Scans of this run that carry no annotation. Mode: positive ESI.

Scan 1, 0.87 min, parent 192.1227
mz | norm. int.
----- | -----
88.076 | 673
97.065 | 296
98.060 | 401
112.076 | 281
113.060 | 1000
128.070 | 249
132.102 | 317
160.097 | 549
174.113 | 865
192.123 | 751

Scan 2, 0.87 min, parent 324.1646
mz | norm. int.
----- | -----
88.076 | 135
98.060 | 143
112.051 | 133
130.086 | 246
144.102 | 170
146.081 | 291
160.097 | 399
181.049 | 131
306.154 | 559
324.165 | 1000

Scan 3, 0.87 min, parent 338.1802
mz | norm. int.
----- | -----
88.076 | 261
98.060 | 272
112.076 | 215
118.086 | 385
132.102 | 168
142.086 | 216
160.097 | 594
174.113 | 538
320.171 | 220
338.183 | 1000

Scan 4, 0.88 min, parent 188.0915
mz | norm. int.
----- | -----
83.049 | 140
84.044 | 363
85.028 | 124
110.060 | 120
111.044 | 289
126.055 | 219
128.071 | 441
146.081 | 76
170.081 | 165
188.092 | 1000

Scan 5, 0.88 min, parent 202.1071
mz | norm. int.
----- | -----
83.049 | 464
84.044 | 458
98.060 | 520
99.044 | 626
110.060 | 478
111.044 | 627
125.060 | 482
128.071 | 1000
142.086 | 847
202.107 | 878

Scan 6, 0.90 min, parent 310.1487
mz | norm. int.
----- | -----
85.029 | 372
87.044 | 249
98.060 | 107
111.044 | 115
116.071 | 688
124.112 | 116
127.039 | 94
129.055 | 281
146.081 | 149
292.138 | 1000

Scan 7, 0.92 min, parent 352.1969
mz | norm. int.
----- | -----
83.049 | 133
85.028 | 155
86.096 | 124
88.076 | 138
99.044 | 145
111.044 | 157
174.113 | 310
188.092 | 134
192.123 | 114
352.199 | 1000

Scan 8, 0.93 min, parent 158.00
mz | norm. int.
----- | -----
78.997 | 104
97.008 | 407
106.992 | 496
125.003 | 1000
158.003 | 20

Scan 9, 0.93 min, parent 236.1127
mz | norm. int.
----- | -----
84.044 | 252
98.060 | 213
118.050 | 309
126.055 | 1000
140.071 | 172
141.054 | 193
158.082 | 289
194.103 | 171
204.087 | 229
218.100 | 183

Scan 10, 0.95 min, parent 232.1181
mz | norm. int.
----- | -----
84.045 | 450
95.049 | 1000
125.060 | 289
126.055 | 555
137.060 | 278
140.071 | 297
155.070 | 711
172.097 | 291
214.107 | 694
232.115 | 555

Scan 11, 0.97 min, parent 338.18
mz | norm. int.
----- | -----
84.045 | 154
87.044 | 151
88.076 | 269
126.055 | 153
128.071 | 179
142.087 | 150
160.097 | 1000
174.113 | 220
320.129 | 211
320.171 | 237

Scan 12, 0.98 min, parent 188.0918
mz | norm. int.
----- | -----
83.049 | 154
84.044 | 1000
85.029 | 191
110.060 | 138
111.044 | 396
126.055 | 919
128.071 | 666
146.081 | 230
170.081 | 204
188.092 | 364

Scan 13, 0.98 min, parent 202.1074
mz | norm. int.
----- | -----
83.049 | 544
84.045 | 355
99.044 | 287
110.060 | 510
111.044 | 448
125.060 | 322
128.071 | 668
142.086 | 721
152.071 | 317
202.107 | 1000

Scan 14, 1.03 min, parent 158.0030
mz | norm. int.
----- | -----
78.997 | 95
97.008 | 402
106.992 | 491
125.003 | 1000
158.003 | 23

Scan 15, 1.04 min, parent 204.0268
mz | norm. int.
----- | -----
84.045 | 23
126.055 | 28
138.055 | 27
153.016 | 48
171.026 | 124
173.006 | 52
181.011 | 1000
182.990 | 182
204.027 | 28

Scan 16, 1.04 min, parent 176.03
mz | norm. int.
----- | -----
97.008 | 43
106.992 | 91
125.003 | 162
153.016 | 378
154.995 | 60
158.003 | 61
171.026 | 1000
173.006 | 306

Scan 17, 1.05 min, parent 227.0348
mz | norm. int.
----- | -----
83.049 | 7
83.086 | 6
100.112 | 263
149.059 | 9
167.070 | 9
168.066 | 6
181.098 | 10
209.024 | 26
209.165 | 87
227.035 | 1000

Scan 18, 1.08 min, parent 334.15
mz | norm. int.
----- | -----
95.049 | 626
99.044 | 450
110.060 | 190
111.044 | 261
152.071 | 172
179.070 | 257
224.092 | 203
298.129 | 178
302.120 | 184
316.139 | 1000

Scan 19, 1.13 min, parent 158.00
mz | norm. int.
----- | -----
78.997 | 100
97.008 | 410
106.992 | 507
125.003 | 1000
158.003 | 23

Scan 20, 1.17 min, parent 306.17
mz | norm. int.
----- | -----
129.018 | 18
130.022 | 15
200.108 | 10
217.134 | 11
262.110 | 11
262.144 | 13
280.168 | 12
288.129 | 22
288.167 | 13
306.171 | 1000

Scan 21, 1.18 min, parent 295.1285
mz | norm. int.
----- | -----
218.102 | 46
231.113 | 74
232.118 | 34
249.086 | 34
251.139 | 34
259.109 | 44
277.081 | 86
277.118 | 319
278.104 | 34
295.130 | 1000

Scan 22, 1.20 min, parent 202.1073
mz | norm. int.
----- | -----
83.049 | 1000
84.045 | 800
98.060 | 352
110.060 | 296
111.044 | 715
125.060 | 362
126.055 | 393
128.071 | 690
142.086 | 302
202.107 | 770

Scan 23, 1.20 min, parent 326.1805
mz | norm. int.
----- | -----
87.044 | 961
97.065 | 294
127.040 | 268
169.049 | 358
233.173 | 280
308.121 | 394
308.153 | 507
308.185 | 347
309.107 | 1000
312.067 | 483

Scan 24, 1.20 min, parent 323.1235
mz | norm. int.
----- | -----
85.029 | 52
126.055 | 36
259.108 | 60
261.122 | 42
277.117 | 117
287.102 | 65
305.113 | 457
305.150 | 130
306.102 | 48
323.124 | 1000

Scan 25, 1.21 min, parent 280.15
mz | norm. int.
----- | -----
143.046 | 364
149.024 | 365
150.027 | 400
190.123 | 401
217.099 | 379
222.114 | 708
234.113 | 610
262.107 | 1000
262.147 | 721
262.179 | 317

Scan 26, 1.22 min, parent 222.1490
mz | norm. int.
----- | -----
87.044 | 11
91.054 | 127
98.060 | 13
107.086 | 90
116.071 | 139
130.087 | 28
136.112 | 7
178.123 | 13
222.149 | 1000

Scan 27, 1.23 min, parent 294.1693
mz | norm. int.
----- | -----
84.081 | 10
85.029 | 10
102.091 | 10
111.044 | 15
115.075 | 14
138.055 | 16
154.115 | 9
249.090 | 13
276.165 | 10
294.170 | 1000

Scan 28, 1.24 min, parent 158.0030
mz | norm. int.
----- | -----
78.997 | 105
97.008 | 411
106.992 | 495
125.003 | 1000
158.003 | 20

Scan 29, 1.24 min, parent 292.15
mz | norm. int.
----- | -----
95.086 | 233
182.082 | 334
192.139 | 364
206.930 | 268
274.107 | 597
274.146 | 1000

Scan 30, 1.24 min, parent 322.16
mz | norm. int.
----- | -----
113.059 | 550
126.055 | 556
129.019 | 699
135.043 | 1000
190.108 | 423
195.066 | 565
277.117 | 459
304.126 | 513
304.157 | 557
305.111 | 523

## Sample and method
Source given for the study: environmental samples
Acquired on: Q Exactive
Preparation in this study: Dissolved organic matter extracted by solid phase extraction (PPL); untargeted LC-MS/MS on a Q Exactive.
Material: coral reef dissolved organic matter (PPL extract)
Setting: coral reef incubation experiment
Extract: solid phase extraction PPL
Study: Coral reef DOM - REACTOME Hawaii 2017
MassIVE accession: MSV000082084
